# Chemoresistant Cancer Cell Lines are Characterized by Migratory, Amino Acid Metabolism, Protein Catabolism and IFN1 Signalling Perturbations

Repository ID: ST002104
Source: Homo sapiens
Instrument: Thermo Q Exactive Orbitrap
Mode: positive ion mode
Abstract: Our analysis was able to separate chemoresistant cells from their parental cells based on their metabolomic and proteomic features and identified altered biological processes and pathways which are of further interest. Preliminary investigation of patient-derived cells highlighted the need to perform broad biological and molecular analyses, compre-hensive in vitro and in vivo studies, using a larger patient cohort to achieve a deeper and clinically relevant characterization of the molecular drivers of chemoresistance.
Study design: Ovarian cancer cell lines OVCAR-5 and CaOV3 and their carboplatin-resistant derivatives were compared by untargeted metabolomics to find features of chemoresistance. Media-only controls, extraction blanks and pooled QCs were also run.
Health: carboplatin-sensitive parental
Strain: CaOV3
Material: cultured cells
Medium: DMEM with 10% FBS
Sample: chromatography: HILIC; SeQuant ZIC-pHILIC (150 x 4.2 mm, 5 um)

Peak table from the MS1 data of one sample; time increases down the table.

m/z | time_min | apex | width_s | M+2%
370.013 | 13.32 | 1.8e6 | 39 | -
132.965 | 13.32 | 1.6e6 | 32 | -
156.985 | 13.32 | 1.1e6 | 45 | -
323.851 | 13.34 | 9.5e5 | 26 | -
853.793 | 13.35 | 1.1e6 | 23 | -
666.132 | 13.37 | 1.7e6 | 17 | -
341.886 | 13.37 | 1.2e6 | 43 | -
128.961 | 13.38 | 2.2e6 | 42 | -
331.111 | 13.38 | 1.4e6 | 29 | -
811.802 | 13.38 | 1.1e6 | 22 | -
144.970 | 13.38 | 9.9e5 | 8 | -
171.076 | 13.38 | 9.5e5 | 14 | -
194.103 | 13.40 | 6.3e6 | 35 | -
104.071 | 13.40 | 4.2e6 | 19 | -
549.869 | 13.40 | 1.4e6 | 42 | -
465.887 | 13.41 | 1.4e6 | 37 | -
1010.766 | 13.41 | 1.1e6 | 24 | -
250.010 | 13.43 | 1.7e6 | 17 | -
128.914 | 13.44 | 9.4e5 | 33 | -
128.944 | 13.46 | 2.1e6 | 36 | -
189.107 | 13.46 | 2.0e6 | 18 | -
210.017 | 13.47 | 2.3e6 | 15 | -
236.150 | 13.47 | 1.7e6 | 15 | -
315.981 | 13.47 | 1.4e6 | 13 | -
355.974 | 13.47 | 9.6e5 | 16 | -
149.027 | 13.49 | 2.0e6 | 17 | -
308.218 | 13.49 | 1.6e6 | 22 | -
248.143 | 13.49 | 1.4e6 | 19 | -
837.859 | 13.49 | 1.2e6 | 24 | -
921.842 | 13.49 | 9.5e5 | 13 | -
389.167 | 13.50 | 2.3e6 | 10 | -
890.843 | 13.50 | 1.5e6 | 15 | -
371.017 | 13.50 | 1.0e6 | 21 | -
680.887 | 13.50 | 9.4e5 | 10 | -
413.084 | 13.52 | 2.0e6 | 15 | -
386.146 | 13.52 | 1.3e6 | 13 | -
812.911 | 13.54 | 2.5e6 | 15 | -
1064.855 | 13.54 | 1.8e6 | 22 | -
476.982 | 13.54 | 1.3e6 | 19 | -
711.888 | 13.54 | 1.3e6 | 15 | -
958.892 | 13.54 | 1.2e6 | 16 | -
1232.821 | 13.54 | 1.0e6 | 15 | -
658.775 | 13.54 | 1.0e6 | 32 | -
612.871 | 13.54 | 9.7e5 | 39 | -
309.017 | 13.55 | 3.9e6 | 19 | -
395.215 | 13.55 | 3.0e6 | 81 | -
391.102 | 13.55 | 2.3e6 | 14 | -
198.996 | 13.55 | 2.1e6 | 19 | -
1126.856 | 13.55 | 1.5e6 | 22 | -
1042.874 | 13.55 | 1.4e6 | 15 | -
277.089 | 13.55 | 1.2e6 | 13 | -
128.916 | 13.55 | 9.5e5 | 26 | -
622.964 | 13.57 | 6.0e6 | 22 | -
414.140 | 13.57 | 5.5e6 | 12 | -
244.079 | 13.57 | 4.0e6 | 23 | -
225.035 | 13.57 | 2.6e6 | 21 | -
728.928 | 13.57 | 2.5e6 | 20 | -
247.017 | 13.57 | 2.3e6 | 21 | -
896.892 | 13.57 | 2.2e6 | 20 | -
644.946 | 13.57 | 1.9e6 | 22 | -
753.878 | 13.57 | 1.4e6 | 27 | -
145.050 | 13.57 | 1.4e6 | 10 | -
392.999 | 13.57 | 1.3e6 | 16 | -
198.097 | 13.57 | 1.2e6 | 19 | -
135.003 | 13.57 | 1.1e6 | 8 | -
932.835 | 13.57 | 1.1e6 | 21 | -
233.107 | 13.58 | 6.8e6 | 11 | -
320.218 | 13.58 | 4.4e6 | 35 | -
152.949 | 13.58 | 4.0e6 | 28 | -
204.087 | 13.58 | 1.9e6 | 24 | -
154.947 | 13.58 | 1.9e6 | 28 | -
498.964 | 13.58 | 1.7e6 | 20 | -
1148.840 | 13.58 | 1.7e6 | 13 | -
879.853 | 13.58 | 1.5e6 | 23 | -
181.009 | 13.58 | 1.4e6 | 14 | -
764.869 | 13.58 | 1.1e6 | 15 | -
351.158 | 13.58 | 1.0e6 | 16 | -
706.946 | 13.60 | 3.4e6 | 21 | -
560.964 | 13.60 | 3.3e6 | 21 | -
790.929 | 13.60 | 2.4e6 | 21 | -
214.091 | 13.60 | 2.2e6 | 16 | -
980.874 | 13.60 | 2.2e6 | 17 | -
874.909 | 13.60 | 2.1e6 | 18 | -
795.869 | 13.60 | 1.5e6 | 13 | -
86.096 | 13.60 | 1.3e6 | 12 | -
120.066 | 13.60 | 1.3e6 | 12 | -
176.092 | 13.60 | 1.2e6 | 29 | -
250.161 | 13.60 | 1.1e6 | 27 | -
1210.836 | 13.60 | 1.0e6 | 12 | -
128.992 | 13.60 | 9.6e5 | 26 | -
326.082 | 13.61 | 6.4e6 | 15 | -
180.087 | 13.61 | 5.3e6 | 21 | -
213.099 | 13.61 | 3.4e6 | 18 | -
745.992 | 13.61 | 1.2e6 | 15 | -
348.065 | 13.63 | 3.2e6 | 17 | -
296.072 | 13.63 | 1.8e6 | 15 | -
314.085 | 13.63 | 1.4e6 | 17 | -
265.027 | 13.63 | 1.4e6 | 19 | -
170.950 | 13.63 | 1.1e6 | 30 | -
494.047 | 13.64 | 2.3e6 | 13 | -
128.943 | 13.64 | 2.1e6 | 10 | -
128.936 | 13.64 | 2.0e6 | 12 | -
128.970 | 13.64 | 1.5e6 | 6 | -
203.073 | 13.64 | 1.2e6 | 18 | -
318.054 | 13.64 | 1.2e6 | 14 | -
806.860 | 13.66 | 1.5e6 | 13 | -
722.877 | 13.66 | 1.5e6 | 20 | -
516.029 | 13.67 | 1.5e6 | 15 | -
779.832 | 13.67 | 1.4e6 | 13 | -
432.047 | 13.69 | 1.8e6 | 14 | -
128.968 | 13.69 | 1.8e6 | 13 | -
662.011 | 13.69 | 1.2e6 | 8 | -
86.095 | 13.70 | 2.1e6 | 13 | -
306.105 | 13.70 | 1.2e6 | 13 | -
460.156 | 13.70 | 1.1e6 | 10 | -
189.087 | 13.72 | 4.1e6 | 15 | -
782.774 | 13.72 | 1.5e6 | 39 | -
542.070 | 13.73 | 1.7e6 | 14 | -
146.974 | 13.73 | 1.2e6 | 11 | -
643.838 | 13.73 | 9.9e5 | 5 | -
333.063 | 13.75 | 1.8e6 | 18 | -
98.984 | 13.75 | 1.7e6 | 6 | -
446.160 | 13.75 | 1.3e6 | 10 | -
686.098 | 13.76 | 6.0e6 | 20 | -
761.192 | 13.76 | 1.6e6 | 8 | -
1010.765 | 13.76 | 1.4e6 | 11 | -
719.408 | 13.76 | 1.3e6 | 16 | -
708.080 | 13.78 | 3.7e6 | 20 | -
792.061 | 13.78 | 1.9e6 | 12 | -
292.103 | 13.78 | 1.9e6 | 15 | -
332.562 | 13.79 | 5.0e6 | 17 | -
438.060 | 13.79 | 2.7e6 | 13 | -
544.025 | 13.79 | 1.9e6 | 11 | -
258.049 | 13.79 | 1.8e6 | 8 | -
801.814 | 13.79 | 1.4e6 | 40 | -
361.059 | 13.79 | 1.3e6 | 5 | -
310.113 | 13.81 | 6.1e6 | 15 | -
386.056 | 13.81 | 4.2e6 | 13 | -
258.163 | 13.81 | 3.9e6 | 6 | -
123.055 | 13.81 | 3.0e6 | 28 | -
273.094 | 13.81 | 2.4e6 | 10 | -
460.042 | 13.81 | 2.3e6 | 15 | -
561.203 | 13.81 | 2.0e6 | 16 | -
128.939 | 13.81 | 1.8e6 | 15 | -
408.038 | 13.82 | 3.3e6 | 14 | -
284.107 | 13.82 | 2.4e6 | 15 | -
376.059 | 13.82 | 2.1e6 | 12 | -
260.216 | 13.82 | 1.9e6 | 7 | -
256.029 | 13.82 | 1.8e6 | 7 | -
491.180 | 13.82 | 1.4e6 | 16 | -
773.986 | 13.82 | 1.4e6 | 15 | -
219.134 | 13.82 | 1.3e6 | 15 | -
280.060 | 13.84 | 5.6e6 | 18 | -
280.134 | 13.84 | 3.2e6 | 7 | -
280.041 | 13.84 | 3.1e6 | 11 | -
532.039 | 13.84 | 2.7e6 | 14 | -
98.984 | 13.84 | 2.6e6 | 6 | -
262.103 | 13.84 | 2.3e6 | 13 | -
448.057 | 13.84 | 2.3e6 | 14 | -
638.003 | 13.84 | 2.3e6 | 7 | -
889.948 | 13.84 | 1.7e6 | 7 | -
867.966 | 13.84 | 1.7e6 | 5 | -
522.042 | 13.84 | 1.5e6 | 15 | -
973.930 | 13.84 | 1.5e6 | 7 | -
261.118 | 13.85 | 2.9e6 | 11 | -
721.984 | 13.85 | 2.7e6 | 16 | -
576.003 | 13.85 | 2.2e6 | 7 | -
783.983 | 13.85 | 1.8e6 | 15 | -
492.021 | 13.85 | 1.8e6 | 14 | -
635.424 | 13.85 | 1.5e6 | 7 | -
887.370 | 13.85 | 1.4e6 | 8 | -
279.963 | 13.85 | 1.3e6 | 10 | -
168.954 | 13.85 | 1.2e6 | 14 | -
198.975 | 13.87 | 4.5e6 | 13 | -
280.124 | 13.87 | 4.0e6 | 16 | -
86.097 | 13.87 | 3.5e6 | 12 | -
700.004 | 13.87 | 3.5e6 | 11 | -
280.118 | 13.87 | 3.5e6 | 15 | -
554.022 | 13.87 | 3.0e6 | 10 | -
538.198 | 13.87 | 2.4e6 | 11 | -
805.966 | 13.87 | 2.0e6 | 9 | -
690.005 | 13.87 | 1.8e6 | 14 | -
606.024 | 13.87 | 1.6e6 | 15 | -
169.950 | 13.87 | 1.4e6 | 89 | -
314.903 | 13.87 | 1.3e6 | 15 | -
220.957 | 13.87 | 1.0e6 | 9 | -
470.039 | 13.88 | 4.0e6 | 14 | -
342.066 | 13.88 | 3.9e6 | 14 | -
616.021 | 13.88 | 2.5e6 | 13 | -
666.425 | 13.88 | 1.9e6 | 11 | -
147.998 | 13.88 | 1.5e6 | 43 | -
280.214 | 13.88 | 1.4e6 | 5 | -
430.021 | 13.90 | 2.2e6 | 14 | -
750.404 | 13.90 | 1.6e6 | 8 | -
324.056 | 13.90 | 1.6e6 | 14 | -
1083.757 | 13.90 | 1.1e6 | 9 | -
98.984 | 13.91 | 1.8e6 | 6 | -
318.881 | 13.91 | 1.1e6 | 6 | -
227.051 | 13.93 | 3.0e6 | 15 | -
128.967 | 13.93 | 1.9e6 | 25 | -
276.915 | 13.93 | 1.2e6 | 33 | -
403.886 | 13.93 | 1.1e6 | 30 | -
624.979 | 13.93 | 9.7e5 | 11 | -
128.944 | 13.94 | 2.2e6 | 25 | -
564.051 | 13.94 | 1.3e6 | 17 | -
311.033 | 13.94 | 1.2e6 | 10 | -
663.847 | 13.96 | 3.2e6 | 26 | -
680.513 | 13.97 | 1.2e6 | 62 | -
365.203 | 13.99 | 4.1e6 | 15 | -
362.743 | 13.99 | 1.7e6 | 22 | -
1137.742 | 13.99 | 1.4e6 | 29 | -
341.262 | 13.99 | 1.0e6 | 12 | -
402.145 | 13.99 | 1.0e6 | 15 | -
717.331 | 13.99 | 1.0e6 | 18 | -
614.811 | 14.00 | 3.1e6 | 27 | -
926.786 | 14.00 | 3.1e6 | 25 | -
128.963 | 14.00 | 2.6e6 | 97 | -
1242.704 | 14.00 | 1.6e6 | 26 | -
183.086 | 14.00 | 1.6e6 | 10 | -
168.077 | 14.00 | 1.3e6 | 11 | -
382.905 | 14.00 | 1.0e6 | 26 | -
527.887 | 14.02 | 3.0e6 | 40 | -
174.088 | 14.02 | 1.2e6 | 15 | -
185.077 | 14.02 | 1.1e6 | 29 | -
194.118 | 14.02 | 1.0e6 | 16 | -
349.118 | 14.02 | 1.0e6 | 7 | -
145.980 | 14.02 | 9.7e5 | 17 | -
206.056 | 14.04 | 4.2e6 | 22 | -
611.869 | 14.04 | 1.8e6 | 34 | -
194.103 | 14.04 | 1.4e6 | 16 | -
969.778 | 14.04 | 1.3e6 | 29 | -
275.914 | 14.04 | 1.3e6 | 63 | -
1189.722 | 14.04 | 1.1e6 | 15 | -
790.320 | 14.04 | 1.1e6 | 21 | -
404.233 | 14.04 | 1.1e6 | 23 | -
132.965 | 14.04 | 1.0e6 | 25 | -
366.206 | 14.04 | 1.0e6 | 10 | -
906.775 | 14.05 | 3.6e6 | 29 | -
760.793 | 14.05 | 2.0e6 | 33 | -
601.848 | 14.05 | 1.5e6 | 22 | -
590.856 | 14.05 | 1.4e6 | 11 | -
413.779 | 14.05 | 1.4e6 | 26 | -
341.886 | 14.05 | 1.3e6 | 33 | -
759.321 | 14.05 | 1.2e6 | 11 | -
128.992 | 14.05 | 1.1e6 | 47 | -
415.777 | 14.05 | 9.9e5 | 17 | -
696.854 | 14.07 | 1.2e6 | 12 | -
1221.724 | 14.07 | 1.1e6 | 23 | -
229.118 | 14.07 | 1.0e6 | 17 | -
738.812 | 14.08 | 6.2e6 | 30 | -
552.810 | 14.08 | 4.6e6 | 74 | -
152.948 | 14.08 | 4.4e6 | 19 | -
130.958 | 14.08 | 2.5e6 | 101 | -
177.069 | 14.08 | 2.2e6 | 13 | -
633.850 | 14.08 | 2.2e6 | 25 | -
297.922 | 14.08 | 1.9e6 | 43 | -
999.774 | 14.08 | 1.6e6 | 19 | -
773.004 | 14.10 | 3.1e6 | 13 | -
747.830 | 14.10 | 3.1e6 | 24 | -
621.856 | 14.10 | 2.3e6 | 18 | -
128.936 | 14.10 | 1.5e6 | 14 | -
437.076 | 14.10 | 1.5e6 | 8 | -
359.922 | 14.10 | 1.3e6 | 33 | -
786.907 | 14.10 | 1.3e6 | 16 | -
828.899 | 14.10 | 1.2e6 | 9 | -
863.814 | 14.10 | 1.0e6 | 28 | -
291.119 | 14.11 | 3.3e6 | 9 | -
486.838 | 14.11 | 3.0e6 | 36 | -
689.022 | 14.11 | 2.8e6 | 13 | -
643.838 | 14.11 | 1.7e6 | 23 | -
1021.757 | 14.11 | 1.5e6 | 25 | -
794.987 | 14.11 | 1.3e6 | 12 | -
947.796 | 14.11 | 1.3e6 | 24 | -
755.905 | 14.11 | 1.2e6 | 7 | -
481.040 | 14.11 | 1.1e6 | 15 | -
261.145 | 14.11 | 1.1e6 | 13 | -
881.880 | 14.11 | 9.5e5 | 7 | -
1083.757 | 14.11 | 9.4e5 | 10 | -
202.069 | 14.13 | 6.2e6 | 15 | -
915.795 | 14.13 | 2.3e6 | 20 | -
154.947 | 14.13 | 2.0e6 | 17 | -
856.985 | 14.13 | 2.0e6 | 15 | -
170.058 | 14.13 | 1.8e6 | 13 | -
252.108 | 14.13 | 1.6e6 | 11 | -
1032.772 | 14.13 | 1.1e6 | 11 | -
1046.932 | 14.13 | 1.0e6 | 12 | -
543.040 | 14.14 | 3.6e6 | 14 | -
789.821 | 14.14 | 2.8e6 | 31 | -
128.964 | 14.14 | 2.5e6 | 55 | -
130.050 | 14.14 | 2.1e6 | 15 | -
702.926 | 14.14 | 1.4e6 | 10 | -
1116.737 | 14.14 | 1.3e6 | 9 | -
190.954 | 14.14 | 1.3e6 | 38 | -
660.934 | 14.14 | 1.1e6 | 7 | -
1220.725 | 14.16 | 5.6e6 | 31 | -
147.076 | 14.16 | 4.4e6 | 14 | -
413.084 | 14.16 | 3.3e6 | 15 | -
1198.742 | 14.16 | 2.3e6 | 26 | -
627.022 | 14.16 | 1.9e6 | 13 | -
273.108 | 14.16 | 1.5e6 | 14 | -
386.147 | 14.16 | 1.4e6 | 16 | -
878.967 | 14.16 | 1.4e6 | 16 | -
235.080 | 14.16 | 1.3e6 | 15 | -
711.003 | 14.16 | 1.2e6 | 10 | -
298.923 | 14.16 | 1.2e6 | 65 | -
744.918 | 14.16 | 1.2e6 | 15 | -
565.022 | 14.16 | 1.2e6 | 15 | -
129.957 | 14.17 | 4.6e6 | 102 | -
676.811 | 14.17 | 4.5e6 | 54 | -
103.956 | 14.17 | 4.2e6 | 25 | -
521.059 | 14.17 | 4.1e6 | 14 | -
758.820 | 14.17 | 3.8e6 | 25 | -
391.102 | 14.17 | 3.7e6 | 15 | -
362.241 | 14.17 | 3.3e6 | 23 | -
459.057 | 14.17 | 2.7e6 | 14 | -
873.803 | 14.17 | 2.6e6 | 29 | -
1074.738 | 14.17 | 2.3e6 | 34 | -
1010.767 | 14.17 | 2.2e6 | 25 | -
895.784 | 14.17 | 1.8e6 | 16 | -
605.040 | 14.17 | 1.8e6 | 14 | -
192.888 | 14.17 | 1.4e6 | 21 | -
1116.754 | 14.17 | 1.3e6 | 14 | -
194.886 | 14.17 | 1.3e6 | 27 | -
965.862 | 14.17 | 9.6e5 | 8 | -
1114.760 | 14.19 | 6.3e6 | 33 | -
831.813 | 14.19 | 3.0e6 | 29 | -
674.838 | 14.19 | 2.9e6 | 23 | -
727.821 | 14.19 | 2.3e6 | 8 | -
685.828 | 14.19 | 1.9e6 | 15 | -
549.869 | 14.19 | 1.9e6 | 35 | -
1053.760 | 14.19 | 1.7e6 | 15 | -
940.968 | 14.19 | 1.5e6 | 13 | -
112.087 | 14.19 | 1.3e6 | 35 | -
398.885 | 14.19 | 1.2e6 | 22 | -
435.066 | 14.19 | 1.1e6 | 13 | -
284.080 | 14.20 | 5.4e6 | 16 | -
822.794 | 14.20 | 5.1e6 | 31 | -
592.832 | 14.20 | 3.8e6 | 32 | -
990.757 | 14.20 | 2.3e6 | 36 | -
853.792 | 14.20 | 2.2e6 | 34 | -
1105.741 | 14.20 | 1.9e6 | 7 | -
636.793 | 14.20 | 1.9e6 | 43 | -
1063.748 | 14.20 | 1.8e6 | 8 | -
1094.748 | 14.20 | 1.7e6 | 28 | -
251.124 | 14.20 | 1.4e6 | 9 | -
864.787 | 14.20 | 1.3e6 | 13 | -
320.904 | 14.20 | 1.2e6 | 25 | -
843.303 | 14.20 | 1.2e6 | 18 | -
508.847 | 14.22 | 4.8e6 | 58 | -
358.893 | 14.22 | 4.1e6 | 77 | -
842.803 | 14.22 | 3.5e6 | 28 | -
811.803 | 14.22 | 2.3e6 | 10 | -
306.062 | 14.22 | 2.3e6 | 27 | -
769.811 | 14.22 | 2.2e6 | 30 | -
217.130 | 14.22 | 1.7e6 | 9 | -
335.095 | 14.22 | 1.0e6 | 15 | -
1030.777 | 14.23 | 6.9e6 | 35 | -
1052.761 | 14.23 | 6.6e6 | 31 | -
282.120 | 14.23 | 3.4e6 | 17 | -
957.783 | 14.23 | 1.9e6 | 22 | -
1178.730 | 14.23 | 1.6e6 | 21 | -
1115.760 | 14.23 | 1.1e6 | 23 | -
571.851 | 14.23 | 1.1e6 | 25 | -
208.939 | 14.25 | 4.4e6 | 82 | -
705.838 | 14.25 | 3.1e6 | 30 | -
885.796 | 14.25 | 2.3e6 | 19 | -
1147.730 | 14.25 | 1.3e6 | 20 | -
937.776 | 14.25 | 1.3e6 | 30 | -
658.776 | 14.25 | 1.3e6 | 23 | -
634.852 | 14.25 | 1.1e6 | 18 | -
400.098 | 14.25 | 9.5e5 | 10 | -
698.793 | 14.26 | 2.7e6 | 28 | -
530.829 | 14.26 | 2.7e6 | 32 | -
1158.724 | 14.26 | 2.4e6 | 24 | -
128.973 | 14.26 | 1.5e6 | 21 | -
319.904 | 14.28 | 1.9e6 | 45 | -
928.758 | 14.28 | 1.3e6 | 25 | -
132.056 | 14.29 | 2.6e6 | 16 | -
235.025 | 14.29 | 1.6e6 | 9 | -
837.861 | 14.29 | 1.5e6 | 5 | -
782.774 | 14.29 | 1.5e6 | 29 | -
1031.779 | 14.29 | 1.3e6 | 21 | -
958.891 | 14.29 | 1.2e6 | 13 | -
170.950 | 14.29 | 1.2e6 | 40 | -
848.849 | 14.29 | 1.2e6 | 5 | -
921.846 | 14.29 | 1.1e6 | 6 | -
890.844 | 14.29 | 1.0e6 | 14 | -
262.036 | 14.29 | 1.0e6 | 4 | -
323.958 | 14.31 | 3.0e6 | 5 | -
325.956 | 14.31 | 2.7e6 | 6 | -
550.871 | 14.31 | 1.3e6 | 25 | -
763.912 | 14.31 | 1.1e6 | 8 | -
806.861 | 14.31 | 1.0e6 | 9 | -
128.944 | 14.32 | 2.4e6 | 44 | -
896.891 | 14.32 | 2.1e6 | 14 | -
812.909 | 14.32 | 1.9e6 | 14 | -
1042.875 | 14.32 | 1.8e6 | 7 | -
764.868 | 14.32 | 1.7e6 | 6 | -
528.888 | 14.32 | 1.7e6 | 39 | -
132.097 | 14.34 | 6.4e6 | 11 | -
